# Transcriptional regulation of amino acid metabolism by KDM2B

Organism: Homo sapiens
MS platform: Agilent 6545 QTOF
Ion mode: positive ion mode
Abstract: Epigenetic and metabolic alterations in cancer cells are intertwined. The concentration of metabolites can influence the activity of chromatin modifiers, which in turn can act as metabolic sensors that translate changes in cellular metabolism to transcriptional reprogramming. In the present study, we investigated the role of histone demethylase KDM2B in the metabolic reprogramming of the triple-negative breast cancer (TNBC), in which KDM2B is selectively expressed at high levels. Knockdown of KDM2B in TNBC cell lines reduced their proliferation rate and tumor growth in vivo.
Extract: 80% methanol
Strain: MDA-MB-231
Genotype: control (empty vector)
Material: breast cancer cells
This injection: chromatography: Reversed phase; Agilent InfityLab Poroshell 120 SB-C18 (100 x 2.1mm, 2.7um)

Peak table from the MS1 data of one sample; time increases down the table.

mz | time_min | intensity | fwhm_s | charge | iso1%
114.0662 | 2.69 | 3.5e5 | 41 | - | -
113.0346 | 2.70 | 2.0e5 | 3 | - | -
366.1324 | 2.70 | 1.8e5 | 6 | 1 | 15
193.9868 | 2.70 | 1.7e5 | 33 | - | -
204.1226 | 2.71 | 7.4e5 | 6 | 1 | 10
339.0578 | 2.71 | 1.7e5 | 5 | 1 | 16
364.1158 | 2.72 | 2.2e5 | 8 | - | -
319.1130 | 2.75 | 7.4e5 | 6 | - | -
759.2173 | 2.76 | 6.2e5 | 4 | 1 | 33
288.0637 | 2.76 | 4.6e5 | 5 | - | -
343.0931 | 2.76 | 4.3e5 | 6 | 2 | 31
320.1499 | 2.76 | 2.4e5 | 6 | 1 | 10
781.1963 | 2.76 | 1.6e5 | 5 | 1 | 39
276.1434 | 2.77 | 8.3e5 | 16 | - | -
158.0962 | 2.78 | 1.8e5 | 19 | - | -
261.1436 | 2.79 | 1.2e6 | 4 | 1 | 12
481.1042 | 2.79 | 4.7e5 | 5 | 1 | 21
304.6291 | 2.79 | 1.6e5 | 5 | - | -
235.6334 | 2.82 | 3.1e5 | 9 | 2 | 26
341.1384 | 2.82 | 2.0e5 | 4 | 1 | 19
248.1599 | 2.82 | 1.9e5 | 5 | - | -
231.1335 | 2.82 | 1.7e5 | 6 | - | -
223.9793 | 2.83 | 4.9e5 | 6 | - | -
186.0755 | 2.83 | 4.5e5 | 6 | - | -
417.2441 | 2.83 | 1.7e5 | 4 | 1 | 17
203.1022 | 2.83 | 1.6e5 | 4 | - | -
107.0523 | 2.84 | 6.4e5 | 6 | - | -
209.1257 | 2.84 | 3.6e5 | 4 | 2 | 15
237.0860 | 2.84 | 2.2e5 | 5 | - | -
136.9892 | 2.85 | 2.2e5 | 13 | - | -
314.0908 | 2.87 | 2.7e5 | 6 | 1 | 15
159.9689 | 2.87 | 1.9e5 | 100 | - | -
160.0754 | 2.89 | 1.1e6 | 4 | - | -
177.1018 | 2.89 | 7.2e5 | 4 | - | -
91.0393 | 2.89 | 2.0e5 | 80 | - | -
221.0914 | 2.90 | 8.7e5 | 4 | 1 | 10
203.1387 | 2.90 | 6.9e5 | 4 | - | -
316.1360 | 2.90 | 1.7e5 | 14 | - | -
191.1384 | 2.91 | 4.2e5 | 4 | - | -
508.1701 | 2.93 | 4.7e5 | 5 | - | -
135.1013 | 2.94 | 5.6e5 | 4 | - | -
175.9847 | 2.94 | 1.8e5 | 21 | - | -
204.1226 | 2.95 | 2.7e5 | 6 | 1 | 10
536.1846 | 2.95 | 1.7e5 | 3 | - | -
559.1503 | 2.96 | 6.8e5 | 4 | 1 | 25
340.1412 | 2.96 | 1.9e5 | 6 | - | -
362.0849 | 2.97 | 6.4e5 | 4 | 1 | 10
400.0301 | 2.97 | 2.0e5 | 4 | 1 | 19
369.0116 | 2.97 | 1.9e5 | 4 | - | -
330.1397 | 2.97 | 1.6e5 | 4 | 1 | 10
152.0563 | 2.99 | 1.5e6 | 4 | - | -
552.1780 | 2.99 | 4.5e5 | 4 | 1 | 23
194.1170 | 2.99 | 4.2e5 | 24 | - | -
313.0941 | 2.99 | 2.5e5 | 6 | - | -
307.0435 | 2.99 | 2.2e5 | 4 | - | -
131.0701 | 2.99 | 2.0e5 | 8 | - | -
306.0801 | 3.00 | 2.0e5 | 5 | - | -
666.1302 | 3.02 | 1.5e6 | 6 | 1 | 26
333.5684 | 3.03 | 7.7e5 | 6 | 2 | 26
337.0799 | 3.03 | 5.1e5 | 6 | 1 | 9
316.1495 | 3.03 | 3.6e5 | 8 | - | -
509.1547 | 3.03 | 3.0e5 | 6 | - | -
307.0829 | 3.03 | 2.6e5 | 4 | - | -
251.0691 | 3.05 | 9.2e5 | 4 | 1 | 8
335.0959 | 3.05 | 6.0e5 | 6 | 2 | 25
296.1267 | 3.05 | 3.0e5 | 4 | 1 | 12
669.1847 | 3.05 | 2.4e5 | 6 | 1 | 32
189.1230 | 3.07 | 4.5e5 | 4 | - | -
90.0916 | 3.07 | 3.8e5 | 60 | - | -
262.1641 | 3.07 | 2.9e5 | 7 | - | -
158.0807 | 3.07 | 2.1e5 | 9 | - | -
216.0295 | 3.08 | 7.5e5 | 5 | - | -
239.1054 | 3.08 | 5.0e5 | 6 | 1 | 10
176.0911 | 3.08 | 4.0e5 | 4 | - | -
247.1279 | 3.08 | 3.7e5 | 4 | - | -
148.0423 | 3.08 | 2.7e5 | 5 | - | -
221.1491 | 3.09 | 1.0e6 | 5 | 1 | 9
162.0578 | 3.09 | 5.5e5 | 9 | - | -
198.0730 | 3.09 | 1.6e5 | 4 | - | -
188.1277 | 3.11 | 6.6e5 | 5 | - | -
542.1632 | 3.11 | 3.9e5 | 7 | 1 | 23
384.0825 | 3.12 | 4.0e5 | 5 | 1 | 16
334.1060 | 3.12 | 1.7e5 | 4 | - | -
375.1135 | 3.13 | 3.8e5 | 4 | 1 | 18
407.1582 | 3.13 | 2.7e5 | 4 | 1 | 16
297.1108 | 3.13 | 2.6e5 | 5 | 1 | 10
224.0580 | 3.14 | 2.1e5 | 3 | - | -
203.1387 | 3.15 | 1.5e6 | 4 | - | -
84.9601 | 3.15 | 3.2e5 | 117 | - | -
430.2283 | 3.15 | 2.2e5 | 4 | 1 | 23
244.6440 | 3.15 | 1.8e5 | 4 | 2 | 24
124.0391 | 3.15 | 1.6e5 | 192 | - | -
204.1226 | 3.17 | 1.3e6 | 6 | 1 | 8
270.1442 | 3.17 | 2.1e5 | 20 | 1 | 15
104.9634 | 3.18 | 4.5e5 | 243 | - | -
253.1173 | 3.18 | 1.8e5 | 5 | 1 | 19
311.1263 | 3.19 | 4.1e5 | 6 | 1 | 13
373.2069 | 3.19 | 2.2e5 | 6 | 1 | 14
330.0584 | 3.20 | 5.2e5 | 4 | - | -
152.0702 | 3.20 | 2.9e5 | 11 | - | -
164.0915 | 3.20 | 1.9e5 | 7 | - | -
451.1477 | 3.22 | 1.7e5 | 4 | 1 | 15
181.9866 | 3.23 | 7.8e5 | 117 | - | -
101.0599 | 3.23 | 2.7e5 | 265 | - | -
193.9869 | 3.23 | 1.7e5 | 26 | - | -
144.0653 | 3.24 | 8.5e5 | 7 | - | -
150.0546 | 3.24 | 6.8e5 | 3 | - | -
194.1170 | 3.24 | 5.4e5 | 29 | - | -
158.0962 | 3.24 | 1.6e5 | 14 | - | -
328.1497 | 3.25 | 2.0e5 | 25 | - | -
210.1333 | 3.25 | 1.8e5 | 4 | - | -
148.0600 | 3.25 | 1.6e5 | 21 | - | -
388.1761 | 3.25 | 1.5e5 | 4 | 2 | 39
204.0860 | 3.26 | 1.2e6 | 4 | 1 | 9
249.1436 | 3.26 | 3.3e5 | 5 | - | -
114.0550 | 3.26 | 3.0e5 | 4 | - | -
240.0933 | 3.28 | 1.3e6 | 4 | 2 | 20
479.1805 | 3.28 | 1.2e6 | 4 | 1 | 19
499.1151 | 3.28 | 5.8e5 | 4 | 1 | 19
136.9892 | 3.28 | 3.6e5 | 12 | - | -
666.1318 | 3.28 | 3.6e5 | 5 | 1 | 26
161.9810 | 3.28 | 1.6e5 | 15 | - | -
310.1385 | 3.29 | 1.0e6 | 4 | 1 | 15
189.1230 | 3.29 | 9.1e5 | 4 | 1 | 8
180.1012 | 3.29 | 1.6e5 | 33 | - | -
202.0705 | 3.30 | 7.7e5 | 5 | 1 | 9
247.1279 | 3.30 | 4.1e5 | 4 | - | -
156.0651 | 3.30 | 4.0e5 | 5 | - | -
278.6123 | 3.31 | 2.7e5 | 4 | - | -
115.0390 | 3.32 | 3.4e5 | 4 | - | -
200.0909 | 3.34 | 5.7e5 | 4 | - | -
263.1593 | 3.34 | 4.5e5 | 4 | - | -
218.1016 | 3.34 | 3.5e5 | 5 | - | -
188.1277 | 3.36 | 5.4e5 | 5 | - | -
100.1123 | 3.37 | 8.4e5 | 3 | - | -
253.1173 | 3.37 | 3.6e5 | 4 | 1 | 15
151.0963 | 3.41 | 1.2e6 | 4 | - | -
168.1228 | 3.41 | 6.3e5 | 4 | - | -
215.0477 | 3.41 | 5.4e5 | 4 | - | -
196.1537 | 3.41 | 5.0e5 | 4 | - | -
158.1174 | 3.41 | 2.3e5 | 3 | - | -
278.1160 | 3.41 | 1.9e5 | 4 | - | -
85.0652 | 3.42 | 2.4e5 | 3 | - | -
297.1072 | 3.43 | 6.7e5 | 4 | 1 | 14
222.0424 | 3.43 | 2.2e5 | 5 | - | -
240.0932 | 3.45 | 7.9e5 | 4 | 2 | 21
479.1806 | 3.45 | 7.7e5 | 4 | 1 | 20
217.1538 | 3.45 | 5.4e5 | 5 | - | -
180.0687 | 3.46 | 1.5e6 | 4 | - | -
134.9963 | 3.46 | 7.3e5 | 74 | - | -
318.1650 | 3.46 | 1.6e5 | 5 | - | -
311.1245 | 3.47 | 5.4e5 | 9 | 1 | 16
395.1593 | 3.47 | 2.0e5 | 4 | 1 | 13
372.0829 | 3.47 | 2.0e5 | 4 | 1 | 13
310.1749 | 3.48 | 1.8e5 | 18 | - | -
481.1041 | 3.51 | 2.8e5 | 5 | 1 | 20
332.1811 | 3.51 | 2.2e5 | 8 | 1 | 19
251.0691 | 3.53 | 2.0e5 | 4 | - | -
314.0905 | 3.54 | 2.5e5 | 4 | 2 | 29
509.1547 | 3.56 | 5.2e5 | 4 | 1 | 23
367.1496 | 3.56 | 2.0e5 | 4 | 1 | 22
294.1436 | 3.57 | 6.4e5 | 4 | 1 | 16
128.1069 | 3.57 | 3.3e5 | 7 | - | -
351.0405 | 3.57 | 1.7e5 | 11 | - | -
158.0962 | 3.57 | 1.6e5 | 16 | - | -
318.1650 | 3.58 | 1.7e5 | 5 | - | -
127.0729 | 3.59 | 5.8e5 | 3 | - | -
464.0797 | 3.59 | 5.8e5 | 5 | 1 | 16
205.0155 | 3.59 | 3.4e5 | 5 | - | -
220.1707 | 3.59 | 2.7e5 | 4 | - | -
308.0730 | 3.59 | 2.6e5 | 4 | - | -
189.0428 | 3.59 | 2.5e5 | 4 | - | -
252.1604 | 3.59 | 2.1e5 | 4 | - | -
192.1202 | 3.59 | 2.1e5 | 4 | - | -
383.1438 | 3.59 | 1.9e5 | 4 | - | -
209.1739 | 3.59 | 1.7e5 | 4 | - | -
236.0336 | 3.59 | 1.7e5 | 4 | - | -
372.2106 | 3.60 | 7.9e5 | 4 | 2 | 33
285.0821 | 3.62 | 1.7e5 | 4 | 1 | 14
122.0963 | 3.63 | 9.1e5 | 18 | - | -
401.2139 | 3.63 | 4.3e5 | 4 | 1 | 21
267.1333 | 3.63 | 3.6e5 | 4 | - | -
380.1120 | 3.64 | 5.3e5 | 4 | 1 | 16
332.1440 | 3.64 | 1.9e5 | 4 | 1 | 15
481.1590 | 3.64 | 1.7e5 | 4 | 1 | 22
245.0582 | 3.65 | 1.8e5 | 5 | - | -
281.1122 | 3.67 | 1.0e6 | 4 | 1 | 16
215.0477 | 3.68 | 1.1e6 | 4 | - | -
278.1160 | 3.68 | 5.6e5 | 4 | - | -
169.0603 | 3.68 | 4.2e5 | 4 | - | -
260.1597 | 3.69 | 5.5e5 | 4 | 1 | 10
173.9845 | 3.69 | 2.8e5 | 67 | - | -
160.0754 | 3.70 | 9.1e5 | 4 | - | -
419.1222 | 3.70 | 2.1e5 | 4 | 1 | 14
360.1388 | 3.76 | 3.3e5 | 4 | 1 | 18
378.1325 | 3.76 | 3.2e5 | 4 | 1 | 17
149.0118 | 3.77 | 6.8e5 | 37 | - | -
194.1172 | 3.80 | 4.8e5 | 5 | - | -
235.1104 | 3.80 | 3.4e5 | 5 | 1 | 18
271.0739 | 3.80 | 2.3e5 | 8 | - | -
